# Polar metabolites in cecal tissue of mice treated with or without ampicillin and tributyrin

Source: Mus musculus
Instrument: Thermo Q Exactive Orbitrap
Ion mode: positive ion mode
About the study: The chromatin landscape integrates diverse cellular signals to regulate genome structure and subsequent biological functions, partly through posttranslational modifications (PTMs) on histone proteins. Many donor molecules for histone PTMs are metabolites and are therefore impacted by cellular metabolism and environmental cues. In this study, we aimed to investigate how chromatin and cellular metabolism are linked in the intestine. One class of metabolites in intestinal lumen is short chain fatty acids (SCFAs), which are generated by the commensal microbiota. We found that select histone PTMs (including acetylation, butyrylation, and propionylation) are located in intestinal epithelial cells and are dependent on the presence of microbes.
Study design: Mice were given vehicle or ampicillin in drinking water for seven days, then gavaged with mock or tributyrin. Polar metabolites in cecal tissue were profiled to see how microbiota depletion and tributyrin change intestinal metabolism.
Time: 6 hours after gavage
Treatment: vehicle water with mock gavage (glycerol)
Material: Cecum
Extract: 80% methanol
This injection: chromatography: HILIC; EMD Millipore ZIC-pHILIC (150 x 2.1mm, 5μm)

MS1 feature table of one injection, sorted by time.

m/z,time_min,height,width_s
193.974,11.72,1.0e5,25
208.039,11.72,9.2e4,63
98.071,11.75,1.8e5,12
140.082,11.75,1.2e5,74
144.065,11.75,9.1e4,8
101.071,11.78,2.2e5,10
170.117,11.78,2.0e5,74
56.050,11.78,1.8e5,95
189.087,11.78,1.8e5,18
150.113,11.78,1.8e5,74
137.046,11.78,1.6e5,16
72.081,11.78,1.3e5,80
212.038,11.78,8.1e4,12
110.060,11.78,6.1e4,25
109.076,11.78,5.2e4,31
167.013,11.82,5.6e5,84
189.123,11.82,2.6e5,18
144.102,11.82,2.3e5,16
192.062,11.82,2.1e5,23
124.039,11.82,1.9e5,37
190.056,11.82,1.5e5,12
162.076,11.82,1.5e5,18
158.118,11.82,1.1e5,74
110.008,11.82,9.4e4,23
96.044,11.82,8.2e4,72
105.066,11.82,7.8e4,31
111.092,11.82,5.4e4,68
114.091,11.85,4.0e5,80
163.133,11.85,2.7e5,84
123.078,11.85,2.3e5,14
153.033,11.85,2.0e5,29
74.060,11.85,1.9e5,43
191.164,11.85,1.5e5,105
128.071,11.85,1.2e5,76
118.122,11.85,1.2e5,67
151.096,11.85,1.1e5,76
146.165,11.85,9.6e4,39
100.050,11.85,7.1e4,72
188.139,11.85,6.8e4,14
203.139,11.85,6.7e4,14
